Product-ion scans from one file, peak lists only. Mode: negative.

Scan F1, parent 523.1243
173.0242: 1000
174.0302: 43

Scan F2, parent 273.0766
229.0505: 1000

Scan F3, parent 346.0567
229.0505: 1000

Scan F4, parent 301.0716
229.0504: 1000

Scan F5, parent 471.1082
173.0247: 1000

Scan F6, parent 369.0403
297.0551: 1000

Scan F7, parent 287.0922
183.0117: 1000

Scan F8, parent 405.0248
173.0238: 1000

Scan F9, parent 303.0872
179.0346: 1000

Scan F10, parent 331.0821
179.0348: 1000

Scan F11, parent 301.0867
183.0117: 1000

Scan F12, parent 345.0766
183.0118: 1000

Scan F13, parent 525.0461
297.0557: 1000

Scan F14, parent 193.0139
183.0118: 1000

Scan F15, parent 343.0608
183.0116: 1000

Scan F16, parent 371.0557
173.0241: 1000

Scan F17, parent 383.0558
173.0241: 1000

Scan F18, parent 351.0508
183.0117: 1000

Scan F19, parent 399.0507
173.0244: 1000

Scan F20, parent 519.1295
300.0785: 66
313.0508: 111
342.0529: 1000
343.0567: 79
356.0681: 230
357.0762: 634

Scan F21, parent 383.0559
145.0291: 418
169.0291: 437
173.0241: 693
183.0118: 1000
197.0243: 357
355.0608: 338
367.0606: 385
383.0558: 475

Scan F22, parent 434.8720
159.9792: 1000

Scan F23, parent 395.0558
145.0291: 418
169.0291: 437
173.0241: 693
183.0118: 1000
197.0243: 357
355.0608: 338
367.0606: 385
383.0558: 475
395.0558: 80

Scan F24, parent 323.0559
297.0552: 1000

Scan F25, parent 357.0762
300.0785: 62
313.0503: 141
342.0529: 1000
343.0563: 43

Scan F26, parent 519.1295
300.0785: 62
313.0503: 141
342.0529: 1000
343.0563: 43
356.0685: 345
357.0764: 916

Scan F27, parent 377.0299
183.0116: 1000

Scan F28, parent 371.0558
184.0136: 1000

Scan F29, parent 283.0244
183.0118: 1000

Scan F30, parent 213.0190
195.0448: 1000
211.0394: 399
213.0190: 190

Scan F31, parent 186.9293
118.9416: 753
136.9222: 1000

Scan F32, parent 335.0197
183.0446: 60
210.0317: 46
211.0394: 1000
213.0190: 477
225.0555: 407
253.0509: 56

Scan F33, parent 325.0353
183.0118: 1000
195.0447: 327
211.0394: 141
213.0187: 43
225.0555: 50

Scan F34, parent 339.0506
183.0446: 60
210.0317: 46
211.0394: 1000
213.0190: 477
225.0555: 407
253.0509: 56

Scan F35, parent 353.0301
183.0118: 1000
195.0448: 274
211.0394: 116
225.0554: 43

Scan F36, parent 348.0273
183.0118: 1000
195.0448: 458
223.0397: 432
237.0553: 214
251.0345: 140
265.0500: 174
279.0297: 132
305.0454: 187
321.0398: 271
333.0403: 130

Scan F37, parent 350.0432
183.0118: 1000
195.0448: 458
223.0397: 432
237.0553: 214
251.0345: 140
265.0500: 174
279.0297: 132
305.0454: 187
321.0398: 271
350.0432: 796

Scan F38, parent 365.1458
183.0117: 1000
195.0448: 456
223.0397: 438
237.0553: 233
251.0345: 135
279.0295: 125
305.0454: 172
321.0396: 205
333.0402: 128
350.0431: 817

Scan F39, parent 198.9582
114.9882: 1000
158.9782: 762

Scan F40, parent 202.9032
136.9222: 1000

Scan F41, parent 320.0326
183.0117: 1000
195.0448: 391
223.0398: 417
235.0392: 122
237.0554: 188
251.0346: 126
265.0500: 149
277.0501: 120
279.0294: 118
305.0454: 161

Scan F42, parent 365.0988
183.0117: 1000
223.0398: 417
235.0392: 122
237.0554: 188
251.0346: 126
265.0500: 149
305.0454: 161
321.0396: 224
333.0400: 122
350.0431: 768

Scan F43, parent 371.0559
173.0240: 1000

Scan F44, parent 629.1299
452.0537: 1000
453.0565: 51
467.0770: 576

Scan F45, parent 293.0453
183.0117: 1000

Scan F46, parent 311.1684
183.0117: 1000

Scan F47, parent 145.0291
145.0290: 1000

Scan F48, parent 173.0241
145.0291: 224
173.0241: 1000

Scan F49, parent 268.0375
211.0389: 1000
268.0371: 601

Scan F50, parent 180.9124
118.9415: 1000

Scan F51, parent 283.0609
211.0391: 1000
268.0373: 832

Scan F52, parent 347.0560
210.0321: 1000
235.0394: 100
261.0553: 495
305.0453: 66
333.0402: 250

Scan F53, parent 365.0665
210.0322: 1000
235.0397: 108
261.0554: 545
305.0452: 82
333.0403: 285

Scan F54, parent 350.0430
210.0322: 1000
235.0397: 108
261.0554: 545
305.0452: 82
333.0403: 285

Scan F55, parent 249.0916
183.0118: 1000

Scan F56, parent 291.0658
183.0118: 1000

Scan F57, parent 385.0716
183.0118: 1000

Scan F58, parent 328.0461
183.0117: 1000

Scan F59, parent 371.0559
145.0290: 579
173.0241: 1000

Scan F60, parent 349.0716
173.0240: 1000

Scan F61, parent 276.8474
254.8560: 725
260.8734: 557
270.8302: 498
276.8475: 1000

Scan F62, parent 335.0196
183.0117: 1000

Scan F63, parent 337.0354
183.0117: 1000

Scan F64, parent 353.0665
183.0117: 1000

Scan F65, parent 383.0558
184.0153: 1000
325.1841: 466

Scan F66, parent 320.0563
183.0118: 1000

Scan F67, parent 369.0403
183.0118: 1000

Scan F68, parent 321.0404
183.0118: 1000

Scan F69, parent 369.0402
325.1837: 1000

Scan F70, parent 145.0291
119.0498: 27
145.0291: 1000

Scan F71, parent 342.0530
173.0241: 102
183.0116: 1000
269.0605: 267
283.0757: 136
285.0551: 220
297.0555: 396
299.0707: 178
311.0707: 157
313.0502: 217
325.0505: 131

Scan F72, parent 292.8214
254.8560: 725
270.8302: 498
276.8475: 1000
292.8211: 332

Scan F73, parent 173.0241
145.0291: 794
173.0241: 1000

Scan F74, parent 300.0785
145.0291: 79
173.0241: 86
183.0116: 1000
269.0605: 250
271.0758: 43
283.0757: 130
285.0551: 209
297.0555: 374

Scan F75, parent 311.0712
145.0291: 81
173.0241: 102
183.0116: 1000
269.0605: 267
271.0758: 51
283.0757: 136
285.0551: 220
297.0555: 396
299.0707: 178
311.0707: 157

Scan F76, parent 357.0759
173.0241: 102
183.0116: 1000
269.0605: 267
283.0757: 136
285.0551: 220
297.0555: 396
299.0707: 178
311.0707: 157
313.0502: 217
325.0505: 131

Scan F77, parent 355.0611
173.0241: 102
183.0116: 1000
269.0605: 267
283.0757: 136
285.0551: 220
297.0555: 396
299.0707: 178
311.0707: 157
313.0502: 217
325.0505: 131

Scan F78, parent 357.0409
173.0241: 102
183.0116: 1000
269.0605: 267
283.0757: 136
285.0551: 220
297.0555: 396
299.0707: 178
311.0707: 157
313.0502: 217
325.0505: 131

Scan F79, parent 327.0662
173.0241: 102
183.0116: 1000
269.0605: 267
283.0757: 136
285.0551: 220
297.0555: 396
299.0707: 178
311.0707: 157
313.0502: 217
325.0505: 131

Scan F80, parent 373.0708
173.0241: 102
183.0116: 1000
269.0605: 267
283.0757: 136
285.0551: 220
297.0555: 396
299.0707: 178
311.0707: 157
313.0502: 217
325.0505: 131

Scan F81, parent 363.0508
173.0241: 86
183.0116: 1000
269.0605: 250
283.0757: 130
285.0551: 209
297.0555: 374
299.0707: 166
311.0706: 149
313.0503: 201
325.0505: 119

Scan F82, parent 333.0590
214.8741: 1000

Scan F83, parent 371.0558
173.0241: 86
183.0116: 1000
269.0605: 250
283.0757: 130
285.0551: 209
297.0555: 374
299.0707: 166
311.0706: 149
313.0503: 201
325.0505: 119

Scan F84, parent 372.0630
173.0241: 102
183.0116: 1000
269.0605: 267
283.0757: 136
285.0551: 220
297.0555: 396
299.0707: 178
311.0707: 157
313.0502: 217
325.0505: 131

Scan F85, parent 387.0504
173.0241: 86
183.0116: 1000
269.0605: 250
283.0757: 130
285.0551: 209
297.0555: 374
299.0707: 166
311.0706: 149
313.0503: 201
325.0505: 119

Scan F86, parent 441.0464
173.0241: 72
183.0116: 1000
269.0605: 188
283.0759: 98
285.0551: 127
297.0555: 277
299.0706: 71
311.0706: 124
313.0502: 137
325.0502: 60

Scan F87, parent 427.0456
183.0117: 1000

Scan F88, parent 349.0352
183.0119: 1000

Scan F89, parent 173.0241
169.0292: 1000

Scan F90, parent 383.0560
173.0240: 1000
197.0244: 168

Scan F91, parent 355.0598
269.0604: 280
285.0554: 1000
297.0552: 741

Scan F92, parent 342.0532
257.0605: 136
269.0605: 402
285.0553: 1000
297.0555: 719
313.0503: 384
325.0503: 82

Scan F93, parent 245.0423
214.8745: 1000

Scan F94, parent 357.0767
257.0604: 95
269.0605: 364
285.0554: 1000
297.0554: 694
313.0504: 427
325.0505: 96

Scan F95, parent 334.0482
219.0450: 231
234.0319: 366
247.0398: 165
263.0345: 273
278.0578: 73
291.0296: 126
306.0526: 109
318.0169: 125
319.0243: 375
334.0484: 1000

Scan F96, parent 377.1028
183.0117: 1000

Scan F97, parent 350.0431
183.0118: 1000

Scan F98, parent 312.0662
183.0119: 1000

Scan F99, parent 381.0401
183.0118: 1000

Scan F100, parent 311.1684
183.0118: 1000
